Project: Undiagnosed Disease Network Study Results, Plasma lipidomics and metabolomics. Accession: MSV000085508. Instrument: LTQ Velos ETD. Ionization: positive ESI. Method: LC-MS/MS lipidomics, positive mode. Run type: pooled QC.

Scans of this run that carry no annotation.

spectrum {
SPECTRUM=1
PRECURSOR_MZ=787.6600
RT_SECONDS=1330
     peak_mz    intensity
    184.0695        1.000
    185.0198        0.247
    186.1486        0.093
    729.5984        0.015
    768.7448        0.022
    769.6777        0.167
}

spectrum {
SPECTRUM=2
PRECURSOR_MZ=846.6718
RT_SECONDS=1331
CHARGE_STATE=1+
     peak_mz    intensity
    184.0813        0.035
    530.3640        0.093
    531.4558        0.065
    532.4705        0.037
    661.7137        0.271
    703.8611        0.032
    705.5932        0.034
    786.7302        0.069
    787.5997        1.000
    788.6238        0.626
    807.7903        0.066
    816.4454        0.242
    817.3177        0.042
    828.7480        0.047
    829.6565        0.035
    833.6677        0.064
    834.6401        0.034
    837.4192        0.148
}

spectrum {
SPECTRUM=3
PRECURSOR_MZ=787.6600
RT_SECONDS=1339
     peak_mz    intensity
    184.0646        1.000
    185.0346        0.192
    186.0185        0.062
    663.7369        0.011
    768.7033        0.062
    769.7085        0.144
}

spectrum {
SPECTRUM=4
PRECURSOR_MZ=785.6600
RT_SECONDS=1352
     peak_mz    intensity
    184.0962        1.000
    601.7017        0.015
    661.7810        0.012
    724.7341        0.068
    725.7073        0.694
    726.6846        0.203
    767.7482        0.185
}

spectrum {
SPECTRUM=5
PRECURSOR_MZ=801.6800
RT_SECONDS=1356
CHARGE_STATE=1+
     peak_mz    intensity
    184.0471        1.000
    185.0646        0.174
    186.0782        0.026
    741.6782        0.012
    771.1695        0.011
    782.8021        0.173
    783.8185        0.087
}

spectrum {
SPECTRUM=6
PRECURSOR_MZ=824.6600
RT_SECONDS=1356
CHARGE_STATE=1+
     peak_mz    intensity
    184.0477        1.000
    510.3944        0.025
    640.7874        0.018
    641.6017        0.063
    763.6131        0.076
    764.6503        0.597
    765.6010        0.600
    794.3671        0.014
    795.3871        0.037
}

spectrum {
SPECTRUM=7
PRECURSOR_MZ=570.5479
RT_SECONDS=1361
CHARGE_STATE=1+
     peak_mz    intensity
    121.1055        0.038
    123.1113        0.053
    135.0834        0.104
    137.1062        0.057
    149.1479        0.063
    151.1397        0.032
    207.2427        0.056
    225.1896        0.486
    254.2734        0.266
    271.2993        0.109
    272.3018        1.000
    299.2385        0.469
    327.3393        0.050
    328.3195        0.193
    496.5245        0.106
    553.4733        0.078
}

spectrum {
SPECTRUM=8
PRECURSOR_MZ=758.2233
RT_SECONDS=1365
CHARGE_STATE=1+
     peak_mz    intensity
    147.0663        0.137
    149.0455        0.627
    167.0561        0.102
    184.0742        0.431
    221.0854        0.486
    225.0440        0.315
    239.0960        0.176
    281.0522        1.000
    285.0107        0.132
    299.0630        0.803
    326.9669        0.110
    341.0194        0.679
    344.9780        0.180
    355.0716        0.492
    359.0299        0.603
    415.0385        0.613
    429.0908        0.190
    475.0057        0.080
}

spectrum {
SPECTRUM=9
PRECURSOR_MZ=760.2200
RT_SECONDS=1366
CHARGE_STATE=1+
     peak_mz    intensity
    149.0455        0.497
    184.0741        1.000
    221.0854        0.320
    225.0439        0.213
    281.0522        0.555
    282.0528        0.208
    283.0494        0.281
    299.0630        0.462
    300.0638        0.186
    301.0602        0.213
    341.0193        0.333
    343.0175        0.234
    355.0717        0.210
    357.0693        0.190
    359.0298        0.283
    361.0282        0.224
    415.0382        0.204
    417.0367        0.280
}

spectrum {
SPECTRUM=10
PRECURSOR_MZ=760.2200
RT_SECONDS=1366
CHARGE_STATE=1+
     peak_mz    intensity
    184.0755        0.207
    281.0533        0.697
    282.0658        0.288
    283.0704        0.385
    299.0639        0.178
    301.0963        0.101
    341.0480        0.098
    343.0316        0.100
    355.0768        0.101
    357.0774        0.093
    429.1299        0.302
    430.1790        0.232
    431.0913        0.445
    503.1877        0.411
    504.2180        0.452
    505.1416        1.000
    661.6558        0.100
    743.1168        0.101
}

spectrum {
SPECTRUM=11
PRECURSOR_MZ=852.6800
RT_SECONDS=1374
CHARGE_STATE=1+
     peak_mz    intensity
    184.0866        1.000
    185.0565        0.175
    186.0418        0.039
    565.5323        0.019
    668.7227        0.016
    669.7247        0.016
    792.7000        0.155
    793.7126        0.142
    809.7255        0.030
    822.5576        0.014
}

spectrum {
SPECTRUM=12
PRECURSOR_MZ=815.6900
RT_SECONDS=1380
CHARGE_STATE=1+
     peak_mz    intensity
    125.0004        0.038
    146.9823        0.011
    184.0741        1.000
    185.0776        0.215
    186.0786        0.076
    797.5811        0.018
}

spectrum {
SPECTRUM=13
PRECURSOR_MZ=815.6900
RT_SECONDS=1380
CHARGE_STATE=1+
     peak_mz    intensity
    184.0553        1.000
    185.0360        0.272
    186.0379        0.095
    668.7463        0.010
    669.7396        0.013
    690.7075        0.043
    691.6319        0.092
    755.6184        0.019
    756.6289        0.018
    772.6629        0.012
    785.4406        0.018
    786.4247        0.016
    796.7482        0.040
    797.7433        0.340
    798.6201        0.012
}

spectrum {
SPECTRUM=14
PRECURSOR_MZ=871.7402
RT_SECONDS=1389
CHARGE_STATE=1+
     peak_mz    intensity
    393.2880        0.074
    557.1750        0.122
    609.3765        0.045
    633.4684        0.086
    688.5473        1.000
    689.5905        0.177
    747.4429        0.089
    748.6339        0.046
    808.8397        0.046
    811.6302        0.198
    812.7267        0.762
    813.7394        0.460
    827.7318        0.047
    835.6922        0.123
    841.8228        0.087
    852.8046        0.179
    853.8547        0.257
    854.7065        0.101
}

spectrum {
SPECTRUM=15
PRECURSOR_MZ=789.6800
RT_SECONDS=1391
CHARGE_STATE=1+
     peak_mz    intensity
    184.1054        1.000
    185.0444        0.176
    186.0563        0.027
    770.7919        0.170
    771.8018        0.080
}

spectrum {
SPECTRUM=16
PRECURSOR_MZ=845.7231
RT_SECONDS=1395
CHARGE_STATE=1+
     peak_mz    intensity
    184.0428        0.080
    521.1169        0.076
    521.8474        0.062
    530.1990        0.170
    531.0298        0.168
    607.3303        0.083
    613.6171        0.037
    630.6540        0.273
    631.7161        0.140
    754.0331        0.061
    786.6994        0.041
    806.6267        0.045
    807.4047        0.061
    816.0328        0.289
    816.8065        0.088
    827.6522        0.163
    836.4673        1.000
    837.2080        0.325
}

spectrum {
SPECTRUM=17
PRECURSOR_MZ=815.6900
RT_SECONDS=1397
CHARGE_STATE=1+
     peak_mz    intensity
    184.0739        1.000
    185.0599        0.289
    186.0667        0.103
    604.6374        0.014
    605.6276        0.013
    786.5009        0.011
    796.9133        0.021
    797.7476        0.293
    806.6923        0.022
    815.6809        0.038
}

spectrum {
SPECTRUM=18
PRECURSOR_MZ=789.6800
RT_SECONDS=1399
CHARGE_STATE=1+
     peak_mz    intensity
    184.1009        1.000
    185.0577        0.178
    186.0343        0.035
    770.7787        0.136
    771.7450        0.108
    789.6880        0.026
}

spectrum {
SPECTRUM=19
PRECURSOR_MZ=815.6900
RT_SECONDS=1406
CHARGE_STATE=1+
     peak_mz    intensity
    184.0613        1.000
    185.0447        0.245
    186.0370        0.090
    796.6528        0.023
    797.7905        0.256
}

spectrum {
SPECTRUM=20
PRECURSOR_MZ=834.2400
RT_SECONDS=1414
     peak_mz    intensity
    149.0455        0.320
    184.0741        0.326
    221.0852        0.548
    225.0435        0.168
    239.0954        0.166
    281.0520        0.396
    282.0525        0.132
    283.0496        0.139
    285.0114        0.130
    299.0626        0.309
    341.0191        0.191
    355.0714        1.000
    356.0720        0.535
    357.0691        0.686
    359.0300        0.135
    415.0385        0.176
    416.0388        0.129
    417.0368        0.177
}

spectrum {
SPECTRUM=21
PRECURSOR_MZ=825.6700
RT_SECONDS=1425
     peak_mz    intensity
    146.9825        0.075
    602.6171        0.010
    620.6262        0.018
    640.6030        0.082
    641.6068        0.314
    642.6099        0.752
    764.5976        0.015
    765.5997        0.281
    766.6016        1.000
    825.6774        0.249
}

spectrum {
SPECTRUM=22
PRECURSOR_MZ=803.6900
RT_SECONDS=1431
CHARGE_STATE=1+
     peak_mz    intensity
    184.1168        1.000
    185.0550        0.164
    186.0664        0.032
    784.7919        0.145
    785.7842        0.086
}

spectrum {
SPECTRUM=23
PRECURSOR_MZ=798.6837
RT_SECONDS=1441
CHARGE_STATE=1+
     peak_mz    intensity
    123.1337        0.011
    125.0005        0.030
    184.0742        1.000
    185.0774        0.075
    264.2696        0.178
    265.2727        0.023
    278.2863        0.018
    396.2715        0.010
    593.5800        0.011
    614.6374        0.013
    747.5178        0.012
}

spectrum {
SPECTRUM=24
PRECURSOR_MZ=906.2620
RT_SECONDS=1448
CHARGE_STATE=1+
     peak_mz    intensity
    147.0663        0.102
    149.0456        0.463
    184.0742        0.567
    207.0333        0.088
    221.0855        0.668
    225.0441        0.381
    239.0961        0.233
    267.0005        0.106
    281.0523        0.475
    285.0109        0.282
    299.0631        0.395
    341.0196        0.738
    344.9781        0.083
    355.0717        1.000
    359.0301        0.634
    400.9867        0.181
    415.0386        0.199
    429.0908        0.330
}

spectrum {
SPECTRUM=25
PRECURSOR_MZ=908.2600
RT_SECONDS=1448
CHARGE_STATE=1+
     peak_mz    intensity
    149.0455        0.754
    184.0740        0.291
    221.0853        1.000
    225.0439        0.524
    239.0958        0.274
    281.0521        0.562
    285.0105        0.292
    299.0630        0.460
    341.0194        0.729
    342.0196        0.378
    343.0171        0.440
    355.0714        0.993
    356.0723        0.467
    357.0693        0.515
    359.0298        0.718
    360.0308        0.266
    361.0280        0.309
    429.0907        0.238
}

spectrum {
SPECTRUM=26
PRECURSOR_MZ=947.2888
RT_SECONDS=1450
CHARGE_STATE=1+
     peak_mz    intensity
    115.0194        0.029
    184.0740        1.000
    277.1256        0.028
    279.0607        0.029
    291.8202        0.028
    363.0725        0.028
    408.0495        0.030
    423.0890        0.031
    605.3202        0.031
    613.7628        0.033
    649.3210        0.107
    654.6188        0.050
    708.3965        0.123
    709.3977        0.063
    802.2101        0.030
    805.4456        0.034
    928.5922        0.046
    944.1715        0.036
}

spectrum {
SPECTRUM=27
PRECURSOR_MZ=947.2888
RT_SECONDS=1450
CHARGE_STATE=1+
     peak_mz    intensity
    708.5157        0.038
    709.5184        0.016
    815.8073        1.000
    837.8443        0.019
    886.8490        0.024
    887.8203        0.017
    888.8253        0.014
    911.8809        0.013
    928.8715        0.052
    929.8319        0.031
}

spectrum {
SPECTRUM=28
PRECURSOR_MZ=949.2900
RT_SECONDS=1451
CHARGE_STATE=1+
     peak_mz    intensity
    657.6827        0.055
    677.7175        0.059
    710.1102        0.057
    815.9755        0.057
    816.7963        0.407
    817.8519        1.000
    837.7162        0.245
    838.7612        0.121
    863.7488        0.057
    888.7588        0.110
    889.6961        0.144
    891.0971        0.167
    913.9531        0.107
    919.2145        0.070
    930.8058        0.215
    931.7878        0.183
    932.7895        0.080
    940.1860        0.105
}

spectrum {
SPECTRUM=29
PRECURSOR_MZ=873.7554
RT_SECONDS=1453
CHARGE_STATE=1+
     peak_mz    intensity
    184.0343        0.106
    519.1484        0.109
    556.4695        0.126
    599.6182        0.139
    635.4719        0.349
    683.8633        0.108
    690.3855        0.715
    691.7742        0.129
    722.2153        0.111
    813.7643        0.196
    814.6096        0.289
    815.7212        0.324
    837.9219        0.399
    838.8919        0.383
    854.1238        0.107
    855.2908        0.551
    855.9963        1.000
    856.8893        0.244
}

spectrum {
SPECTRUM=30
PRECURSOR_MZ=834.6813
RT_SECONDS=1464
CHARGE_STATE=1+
     peak_mz    intensity
    834.2122        0.006
    834.2833        0.006
    834.3562        0.006
    834.4311        0.006
    834.6838        1.000
    834.9402        0.008
    835.0132        0.009
    835.0856        0.008
    835.1606        0.007
}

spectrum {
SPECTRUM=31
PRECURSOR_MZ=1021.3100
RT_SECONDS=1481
     peak_mz    intensity
    663.7747        0.523
    716.6339        0.167
    806.5615        0.151
    852.0657        0.300
    852.9215        0.153
    878.6578        0.173
    892.9396        0.152
    913.1927        0.147
    919.9921        0.178
    936.5005        1.000
    955.7122        0.174
    958.2549        0.161
    960.8703        0.582
    961.8427        0.675
    962.8045        0.331
    985.6147        0.380
   1002.7950        0.451
   1003.8210        0.524
}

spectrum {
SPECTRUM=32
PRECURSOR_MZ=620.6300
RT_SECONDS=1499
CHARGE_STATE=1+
     peak_mz    intensity
    238.2546        0.028
    250.2541        0.248
    251.2575        0.229
    252.2710        0.118
    253.2731        0.122
    264.2697        0.984
    265.2730        1.000
    266.2751        0.142
    268.2650        0.057
    269.2678        0.049
    282.2804        0.220
    283.2838        0.225
    284.2856        0.038
    354.3750        0.069
    355.3781        0.040
    601.6136        0.076
    602.6242        0.092
    620.6387        0.303
}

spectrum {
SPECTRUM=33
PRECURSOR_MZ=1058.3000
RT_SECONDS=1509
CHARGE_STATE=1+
     peak_mz    intensity
    149.0456        0.980
    221.0854        1.000
    222.0862        0.352
    225.0437        0.659
    239.0959        0.363
    281.0522        0.613
    282.0523        0.437
    283.0492        0.504
    285.0107        0.356
    299.0629        0.623
    301.0602        0.424
    341.0192        0.344
    343.0167        0.352
    355.0709        0.648
    356.0716        0.445
    357.0678        0.740
    360.0303        0.336
    417.0374        0.334
}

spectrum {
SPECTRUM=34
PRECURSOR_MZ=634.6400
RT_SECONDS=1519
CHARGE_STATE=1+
     peak_mz    intensity
     95.0857        0.013
    109.1016        0.013
    121.1018        0.015
    252.2702        0.120
    253.2735        0.130
    254.2768        0.031
    264.2701        0.847
    265.2733        1.000
    266.2771        0.245
    282.2807        0.228
    283.2841        0.252
    284.2865        0.063
    368.3907        0.088
    369.3943        0.044
    370.3973        0.018
    615.6299        0.049
    616.6406        0.145
    634.6473        0.055
}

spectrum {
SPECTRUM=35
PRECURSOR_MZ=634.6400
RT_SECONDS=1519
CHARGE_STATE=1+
     peak_mz    intensity
    265.3185        0.533
    266.2504        0.113
    282.3484        0.062
    283.3384        0.057
    284.3304        0.015
    368.4363        0.044
    369.4427        0.053
    370.4297        0.011
    603.1258        0.026
    603.7476        0.144
    604.6796        0.070
    615.7245        1.000
    616.5532        0.506
    634.6309        0.037
}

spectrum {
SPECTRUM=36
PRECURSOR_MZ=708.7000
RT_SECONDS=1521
     peak_mz    intensity
    411.4396        0.066
    435.4227        0.043
    452.4614        0.046
    477.2144        0.045
    581.3920        0.052
    620.6437        0.056
    623.2895        0.045
    632.6856        0.402
    648.5413        0.157
    649.4810        0.079
    650.6720        0.855
    651.5996        0.053
    663.5442        0.387
    664.5069        0.077
    672.9009        0.054
    673.7067        0.056
    690.6550        1.000
    691.6481        0.338
}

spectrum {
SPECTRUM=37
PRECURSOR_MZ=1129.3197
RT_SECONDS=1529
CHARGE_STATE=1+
     peak_mz    intensity
    149.0455        0.909
    207.0332        0.243
    221.0854        1.000
    222.0861        0.246
    225.0440        0.722
    239.0959        0.444
    267.0005        0.224
    281.0522        0.768
    285.0106        0.448
    299.0630        0.626
    300.0633        0.251
    341.0195        0.682
    342.0185        0.244
    355.0717        0.958
    356.0730        0.352
    357.0696        0.302
    359.0299        0.650
    415.0386        0.230
}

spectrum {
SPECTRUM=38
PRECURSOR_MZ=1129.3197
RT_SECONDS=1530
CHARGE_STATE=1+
     peak_mz    intensity
    149.0456        0.729
    221.0853        1.000
    225.0439        0.748
    239.0957        0.298
    267.0003        0.198
    281.0523        0.812
    282.0529        0.250
    285.0110        0.479
    299.0627        0.551
    300.0637        0.217
    341.0195        0.674
    342.0200        0.301
    344.9776        0.184
    355.0718        0.899
    356.0721        0.408
    359.0299        0.639
    360.0299        0.254
    415.0375        0.236
}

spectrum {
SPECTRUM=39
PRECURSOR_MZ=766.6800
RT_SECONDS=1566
     peak_mz    intensity
    465.4311        0.081
    466.4507        0.238
    467.4639        0.598
    468.4589        1.000
    469.4193        0.874
    491.4066        0.108
    492.4360        0.278
    493.4440        0.326
    519.4528        0.118
    520.4770        0.341
    521.4694        0.375
    548.4971        0.295
    549.4955        0.405
    576.5948        0.228
    577.5478        0.383
    605.5307        0.087
    748.8726        0.135
    749.6846        0.343
}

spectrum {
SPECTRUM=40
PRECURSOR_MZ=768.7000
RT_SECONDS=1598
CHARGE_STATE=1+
     peak_mz    intensity
    467.4136        0.382
    468.4417        0.804
    469.4449        0.697
    493.4622        0.131
    494.4828        0.382
    495.4812        0.474
    496.4578        0.108
    497.5270        0.095
    521.5253        0.124
    522.5430        0.421
    523.5327        0.484
    550.5437        0.336
    551.5530        0.448
    578.5839        0.228
    579.5740        0.341
    732.7485        0.091
    750.7997        1.000
    751.7297        0.305
}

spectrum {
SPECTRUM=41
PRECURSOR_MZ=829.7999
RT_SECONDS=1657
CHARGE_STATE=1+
     peak_mz    intensity
    523.6119        0.414
    524.5381        0.083
    570.6671        1.000
    571.4836        0.208
    812.8568        0.064
    813.8533        0.018
}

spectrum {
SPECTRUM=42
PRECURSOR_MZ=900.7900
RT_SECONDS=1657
     peak_mz    intensity
    269.2730        0.024
    287.2434        0.060
    288.2611        0.049
    575.5888        0.030
    576.5976        0.067
    577.6140        0.429
    578.6002        1.000
    579.5748        0.647
    599.5780        0.055
    600.5860        0.129
    601.5879        0.140
    603.6057        0.033
    625.6050        0.057
    626.5952        0.196
    627.5890        0.161
    865.8554        0.051
    882.9188        0.396
    883.8832        0.824
}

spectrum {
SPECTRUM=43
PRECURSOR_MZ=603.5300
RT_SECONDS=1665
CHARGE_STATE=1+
     peak_mz    intensity
    135.1566        0.140
    149.1923        0.124
    245.2546        0.116
    247.2906        0.216
    263.2726        0.283
    264.2888        0.236
    265.2972        1.000
    266.2765        0.265
    319.3397        0.409
    320.3193        0.491
    321.3097        0.280
    339.3349        0.290
    340.3110        0.175
    510.5038        0.129
    528.5484        0.362
    529.5306        0.187
    546.5391        0.402
    547.5049        0.131
}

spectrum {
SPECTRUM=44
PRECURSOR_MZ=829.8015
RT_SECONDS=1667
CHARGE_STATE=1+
     peak_mz    intensity
     95.0856        0.058
    109.1013        0.045
    111.1168        0.019
    121.1020        0.018
    123.1172        0.030
    135.1168        0.022
    149.1340        0.014
    225.2225        0.086
    254.2853        0.022
    272.2978        0.073
    299.2587        0.020
    301.6763        0.016
    450.2560        0.014
    523.4739        0.494
    524.4789        0.020
    525.4882        0.017
    570.5493        1.000
    635.3931        0.014
}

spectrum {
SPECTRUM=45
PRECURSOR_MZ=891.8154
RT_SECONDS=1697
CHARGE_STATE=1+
     peak_mz    intensity
    576.7041        0.016
    578.6884        0.011
    591.5716        0.559
    592.5774        1.000
    593.4498        0.023
    594.7080        0.020
    603.5599        0.260
    604.5592        0.599
    607.6129        0.016
    609.6725        0.042
    618.6222        0.013
    856.9681        0.012
    873.7673        0.027
    874.8644        0.206
}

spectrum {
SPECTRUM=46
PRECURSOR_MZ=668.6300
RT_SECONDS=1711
     peak_mz    intensity
    283.2467        0.767
    297.1891        0.021
    311.2469        0.884
    312.3616        0.087
    369.3220        0.319
    370.3474        0.778
    371.3678        0.505
    473.3313        0.025
    487.1469        0.026
    530.4824        0.020
    539.8118        0.017
    608.2745        0.020
    610.4403        0.024
    632.7200        0.027
    650.6776        0.487
    651.5667        0.126
    659.5497        0.026
    668.6392        1.000
}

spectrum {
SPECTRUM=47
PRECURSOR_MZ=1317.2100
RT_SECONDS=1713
     peak_mz    intensity
    533.3942        0.121
    696.8338        0.124
    862.9233        0.275
    944.1755        0.196
    947.8361        0.235
    980.1271        0.179
   1102.7283        0.133
   1161.0139        0.142
   1183.4332        0.139
   1185.1340        0.227
   1221.8956        0.202
   1255.1458        0.130
   1257.2351        0.158
   1263.0197        0.218
   1279.2007        0.131
   1280.2267        0.262
   1299.0760        1.000
   1299.9841        0.539
}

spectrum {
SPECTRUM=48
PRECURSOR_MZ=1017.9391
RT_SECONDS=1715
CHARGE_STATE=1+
     peak_mz    intensity
    243.2148        0.025
    257.2256        0.014
    259.2649        0.017
    273.3216        0.013
    287.2220        0.025
    367.3932        0.016
    369.3564        1.000
    493.5007        0.075
    565.5040        0.071
    635.7175        0.020
    647.6436        0.260
    649.6064        0.584
    661.6702        0.025
    687.6392        0.018
    729.7160        0.043
    735.7597        0.016
    737.7190        0.033
    741.7083        0.016
}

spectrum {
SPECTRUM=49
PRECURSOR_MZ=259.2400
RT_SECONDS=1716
     peak_mz    intensity
     95.1041        0.183
    107.0894        0.108
    109.0728        0.152
    119.0653        0.154
    121.0822        0.111
    133.0475        0.455
    135.1002        0.148
    147.1019        0.822
    149.0959        0.275
    151.1519        0.092
    161.1257        0.338
    163.0991        0.303
    165.1510        0.098
    175.1239        0.382
    189.1505        0.422
    203.1665        1.000
    217.1902        0.193
    231.1635        0.147
}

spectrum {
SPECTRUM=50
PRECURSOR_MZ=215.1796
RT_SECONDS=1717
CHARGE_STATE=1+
     peak_mz    intensity
     81.0646        0.142
     83.1177        0.026
     93.0974        0.034
     95.1035        0.223
     97.1364        0.041
    105.0879        0.268
    107.0866        0.234
    109.0823        0.136
    121.0991        0.505
    131.0304        0.166
    133.1080        0.976
    135.0842        0.224
    145.0729        0.572
    147.1342        0.189
    159.1038        0.939
    161.1494        0.032
    173.1722        0.678
    187.1819        1.000
}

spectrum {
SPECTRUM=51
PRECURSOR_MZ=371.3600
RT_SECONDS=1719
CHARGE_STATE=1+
     peak_mz    intensity
    135.1328        0.315
    149.1659        0.319
    161.1676        0.285
    162.1479        0.346
    176.1752        0.311
    204.1935        0.401
    216.1809        0.389
    230.2160        0.351
    234.2664        0.361
    243.2815        0.414
    244.2419        1.000
    245.2633        0.411
    258.2674        0.548
    259.2628        0.370
    260.2287        0.566
    274.2986        0.392
    288.3270        0.381
    289.3300        0.303
}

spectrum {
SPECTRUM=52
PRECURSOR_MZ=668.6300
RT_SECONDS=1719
     peak_mz    intensity
    283.3199        0.369
    311.3458        0.536
    312.3065        0.055
    313.2909        0.017
    367.2289        0.018
    369.3874        0.466
    370.3536        1.000
    371.4568        0.770
    386.4575        0.022
    510.2550        0.014
    523.5492        0.018
    581.4302        0.015
    610.5912        0.025
    633.3828        0.027
    641.3854        0.016
    650.5701        0.219
    651.6071        0.135
    652.4117        0.018
}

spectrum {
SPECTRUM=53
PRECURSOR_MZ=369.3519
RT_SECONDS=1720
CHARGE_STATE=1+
     peak_mz    intensity
    135.1227        0.550
    147.1100        0.477
    149.1571        0.377
    161.1157        0.677
    175.1376        0.376
    189.1825        0.534
    203.1809        0.513
    205.1904        0.225
    215.1952        0.389
    219.2060        0.297
    229.1672        0.301
    233.2287        0.663
    243.2218        1.000
    247.2440        0.251
    257.2280        0.552
    259.2431        0.564
    273.2285        0.402
    287.2634        0.579
}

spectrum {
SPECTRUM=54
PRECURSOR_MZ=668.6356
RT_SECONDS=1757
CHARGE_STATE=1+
     peak_mz    intensity
    283.3326        0.594
    311.3175        0.833
    312.2677        0.069
    358.2957        0.027
    369.3452        1.000
    370.3533        0.028
    480.4907        0.020
    567.3630        0.029
    568.2630        0.023
    607.8510        0.025
    609.1378        0.058
    610.5076        0.046
    611.3524        0.022
    623.8704        0.021
    625.0623        0.030
    650.6561        0.387
    651.6157        0.141
    668.6445        0.790
}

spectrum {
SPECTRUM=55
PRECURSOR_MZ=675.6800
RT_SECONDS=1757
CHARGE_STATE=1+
     peak_mz    intensity
    305.2726        0.875
    306.2706        1.000
    307.2643        0.316
    307.8770        0.013
    370.3928        0.047
    371.3972        0.035
    524.2231        0.024
    617.4990        0.010
    657.6960        0.020
    658.5399        0.036
}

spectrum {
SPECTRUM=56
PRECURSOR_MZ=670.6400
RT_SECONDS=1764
     peak_mz    intensity
    284.3089        0.275
    285.2933        0.105
    303.2224        0.483
    311.3139        0.330
    313.3235        0.135
    370.3624        0.217
    371.3789        0.280
    425.3056        0.095
    532.3407        0.115
    540.3257        0.099
    583.4828        0.109
    610.4320        0.179
    611.3853        0.151
    613.3754        0.096
    634.7523        0.123
    635.4542        0.146
    652.7277        1.000
    653.5793        0.488
}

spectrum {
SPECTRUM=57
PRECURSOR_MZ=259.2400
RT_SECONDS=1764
     peak_mz    intensity
     95.0990        0.187
    107.1424        0.084
    109.0893        0.188
    119.0804        0.171
    121.1228        0.095
    123.1510        0.093
    133.0818        0.440
    135.1483        0.217
    147.1479        0.854
    149.1378        0.320
    151.1377        0.092
    163.1756        0.312
    175.1366        0.445
    177.1751        0.243
    189.2060        0.455
    203.1941        1.000
    217.1942        0.185
    231.2813        0.226
}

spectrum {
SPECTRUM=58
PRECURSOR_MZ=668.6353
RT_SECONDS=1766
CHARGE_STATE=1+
     peak_mz    intensity
    283.3069        0.839
    287.1829        0.029
    311.3106        0.933
    369.3381        1.000
    395.3999        0.034
    425.2035        0.026
    451.4625        0.049
    483.4607        0.024
    531.6506        0.037
    581.7883        0.029
    592.4264        0.024
    606.2422        0.029
    608.4800        0.031
    610.5215        0.048
    650.7063        0.283
    651.6691        0.035
    660.7177        0.033
    668.6412        0.706
}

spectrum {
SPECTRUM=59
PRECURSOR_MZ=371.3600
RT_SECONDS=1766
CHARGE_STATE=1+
     peak_mz    intensity
    135.1107        0.295
    162.1526        0.340
    190.1891        0.321
    204.1754        0.297
    216.2257        0.348
    230.1907        0.272
    234.2469        0.300
    243.2181        0.299
    244.2440        0.795
    245.2551        0.446
    258.2586        0.431
    259.2559        0.351
    260.2715        0.437
    261.2704        0.287
    274.2707        0.362
    288.2719        0.407
    289.2809        0.288
    371.3609        1.000
}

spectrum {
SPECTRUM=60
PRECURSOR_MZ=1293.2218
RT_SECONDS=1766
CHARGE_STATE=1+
     peak_mz    intensity
    523.4657        0.223
    979.6542        0.310
   1039.8372        0.283
   1041.8425        0.330
   1099.4711        0.274
   1135.1707        0.362
   1193.1182        0.313
   1219.3014        0.376
   1233.2305        1.000
   1236.7471        0.499
   1239.0530        0.272
   1239.8544        0.240
   1249.2762        0.255
   1257.5214        0.327
   1263.7509        0.291
   1275.2615        0.706
   1275.9376        0.236
   1280.9921        0.301
}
